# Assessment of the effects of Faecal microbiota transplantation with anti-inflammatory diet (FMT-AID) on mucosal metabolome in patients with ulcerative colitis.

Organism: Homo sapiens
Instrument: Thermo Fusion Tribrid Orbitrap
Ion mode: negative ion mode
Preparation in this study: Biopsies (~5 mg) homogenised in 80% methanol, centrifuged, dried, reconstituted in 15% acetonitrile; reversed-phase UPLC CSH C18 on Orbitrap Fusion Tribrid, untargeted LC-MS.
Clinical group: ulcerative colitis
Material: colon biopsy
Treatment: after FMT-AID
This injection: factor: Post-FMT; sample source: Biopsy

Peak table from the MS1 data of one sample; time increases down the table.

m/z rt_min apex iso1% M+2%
251.031 8.54 9.4e3 - -
165.979 8.54 8.6e3 - -
323.125 8.54 7.2e3 - -
202.997 8.57 6.2e4 20 -
267.044 8.57 4.1e4 27 -
185.082 8.57 3.8e4 - -
322.115 8.57 3.6e4 - -
246.075 8.57 3.1e4 - -
243.033 8.57 3.0e4 - -
267.124 8.57 2.3e4 - -
462.177 8.57 2.0e4 - -
275.150 8.57 1.7e4 - -
253.919 8.57 1.1e4 - -
434.176 8.57 8.5e3 - -
109.029 8.57 7.7e3 - -
161.063 8.57 7.4e3 - -
225.897 8.57 7.3e3 - -
155.035 8.57 7.1e3 - -
343.176 8.57 7.0e3 - -
214.145 8.60 7.0e4 - -
694.174 8.60 6.5e4 37 -
716.363 8.60 4.0e4 - -
360.239 8.60 1.9e4 - -
231.160 8.60 1.4e4 - -
439.161 8.60 1.3e4 - -
255.124 8.60 1.2e4 - -
134.061 8.60 1.2e4 - -
229.874 8.60 8.4e3 - -
386.227 8.60 8.4e3 - -
208.054 8.60 7.1e3 - -
266.538 8.60 6.9e3 - -
126.979 8.60 6.3e3 - -
169.051 8.60 6.1e3 - -
199.098 8.63 4.9e4 - -
173.118 8.63 4.7e4 - -
172.991 8.63 4.7e4 - -
155.071 8.63 1.6e4 - -
273.135 8.63 1.5e4 - -
349.907 8.63 1.3e4 - -
329.161 8.63 8.8e3 - -
576.864 8.63 8.7e3 - -
242.176 8.63 7.7e3 - -
277.108 8.66 3.2e4 - -
319.167 8.66 2.5e4 - -
193.992 8.66 2.2e4 - -
300.902 8.66 1.5e4 - -
203.087 8.66 7.4e3 - -
180.067 8.66 7.2e3 - -
252.904 8.66 6.5e3 - -
289.934 8.66 6.4e3 - -
116.914 8.66 6.1e3 - -
152.035 8.68 5.8e4 - -
171.012 8.68 2.3e4 - -
241.108 8.68 1.7e4 - -
174.002 8.68 1.5e4 - -
183.030 8.68 1.3e4 - -
259.934 8.68 1.3e4 - -
224.062 8.68 1.2e4 - -
217.145 8.68 9.3e3 - -
251.129 8.68 8.7e3 - -
288.937 8.68 6.0e3 - -
159.103 8.71 8.9e4 - -
190.928 8.71 8.8e4 - -
178.051 8.71 6.8e4 - -
91.013 8.71 3.6e4 - -
372.902 8.71 3.1e4 - -
266.036 8.71 3.0e4 - -
227.129 8.71 2.5e4 - -
294.954 8.71 2.0e4 - -
375.203 8.71 1.8e4 - -
160.977 8.71 1.3e4 - -
301.120 8.71 1.2e4 - -
283.119 8.71 1.2e4 - -
421.200 8.71 1.1e4 - -
167.071 8.71 1.1e4 - -
458.862 8.71 1.0e4 - -
680.195 8.71 9.6e3 - -
329.115 8.71 9.0e3 - -
445.245 8.71 8.4e3 - -
262.070 8.71 8.3e3 - -
407.208 8.71 7.5e3 - -
153.056 8.71 6.9e3 - -
218.963 8.71 6.9e3 - -
285.044 8.74 7.0e4 - -
140.986 8.74 6.4e4 - -
258.171 8.74 2.6e4 - -
440.889 8.74 2.6e4 - -
187.040 8.74 8.6e3 - -
286.970 8.74 8.1e3 - -
139.040 8.74 7.8e3 - -
292.987 8.74 7.3e3 - -
241.039 8.74 5.7e3 - -
514.894 8.77 2.1e4 - -
343.213 8.77 1.5e4 - -
401.218 8.77 1.1e4 - -
207.066 8.77 1.1e4 - -
401.201 8.77 1.0e4 - -
181.087 8.77 8.1e3 - -
266.919 8.77 7.5e3 - -
193.952 8.77 6.5e3 - -
405.192 8.80 7.2e4 - -
223.096 8.80 4.7e4 - -
272.129 8.80 2.9e4 - -
253.145 8.80 2.9e4 - -
322.887 8.80 1.8e4 - -
232.915 8.80 1.7e4 - -
582.881 8.80 8.7e3 - -
159.979 8.80 8.0e3 - -
299.053 8.83 3.7e4 - -
265.108 8.83 2.7e4 - -
185.038 8.83 2.1e4 - -
349.003 8.83 1.7e4 - -
508.877 8.83 1.6e4 - -
320.886 8.83 1.4e4 - -
218.972 8.83 1.2e4 - -
357.192 8.83 1.2e4 - -
259.010 8.83 8.2e3 - -
303.914 8.83 7.2e3 - -
240.081 8.83 6.7e3 - -
232.561 8.86 3.5e4 - -
452.923 8.86 2.1e4 - -
782.419 8.86 1.7e4 - -
213.015 8.86 1.6e4 - -
114.990 8.86 1.3e4 - -
257.166 8.86 1.2e4 - -
359.208 8.86 1.2e4 - -
389.255 8.86 1.1e4 - -
116.931 8.86 9.7e3 - -
379.188 8.86 9.3e3 - -
207.968 8.86 9.0e3 - -
427.234 8.86 8.7e3 - -
294.986 8.89 8.8e4 - -
248.980 8.89 8.5e4 - -
189.932 8.89 2.1e4 - -
185.118 8.89 2.1e4 - -
409.223 8.89 1.6e4 - -
429.213 8.89 1.3e4 - -
68.996 8.89 1.0e4 - -
421.187 8.92 4.7e4 - -
91.013 8.92 4.3e4 - -
239.129 8.92 4.0e4 - -
413.218 8.92 3.4e4 - -
231.052 8.92 3.0e4 - -
378.204 8.92 2.7e4 - -
233.057 8.92 1.7e4 - -
289.166 8.92 1.3e4 - -
355.176 8.92 1.3e4 - -
324.882 8.92 1.1e4 - -
225.017 8.92 7.7e3 - -
254.013 8.92 7.4e3 - -
237.077 8.92 6.2e3 - -
223.098 8.95 6.6e4 - -
385.187 8.95 5.8e4 - -
339.181 8.95 4.0e4 - -
407.208 8.95 3.8e4 - -
329.191 8.95 3.5e4 - -
240.051 8.95 3.1e4 - -
257.049 8.95 2.4e4 - -
257.140 8.95 1.8e4 - -
302.198 8.95 1.4e4 - -
213.964 8.95 1.2e4 - -
112.983 8.95 9.8e3 - -
345.228 8.95 9.8e3 - -
285.135 8.95 8.6e3 - -
164.072 8.95 8.1e3 - -
248.078 8.95 6.8e3 - -
154.990 8.98 4.5e4 - -
213.113 8.98 2.6e4 - -
396.891 8.98 1.9e4 - -
287.612 8.98 1.4e4 - -
156.987 8.98 1.4e4 - -
311.150 8.98 1.4e4 - -
374.255 8.98 1.1e4 - -
243.160 8.98 8.8e3 - -
249.964 8.98 8.1e3 - -
255.233 8.98 7.7e3 - -
246.937 8.98 6.9e3 - -
662.147 9.01 7.1e4 - -
450.207 9.01 4.6e4 - -
299.031 9.01 3.8e4 - -
113.989 9.01 3.2e4 - -
166.051 9.01 2.9e4 - -
708.189 9.01 2.7e4 49 -
287.150 9.01 2.4e4 - -
225.113 9.01 1.8e4 - -
403.234 9.01 1.4e4 - -
316.213 9.01 1.0e4 - -
381.192 9.01 9.0e3 - -
245.049 9.01 7.3e3 - -
369.192 9.01 7.3e3 - -
353.161 9.04 9.9e4 - -
253.108 9.04 5.2e4 - -
384.936 9.04 3.6e4 - -
209.082 9.04 3.2e4 - -
258.916 9.04 2.7e4 - -
283.155 9.04 2.2e4 - -
326.903 9.04 2.0e4 - -
143.071 9.04 2.0e4 - -
483.235 9.04 1.6e4 - -
231.160 9.04 1.6e4 - -
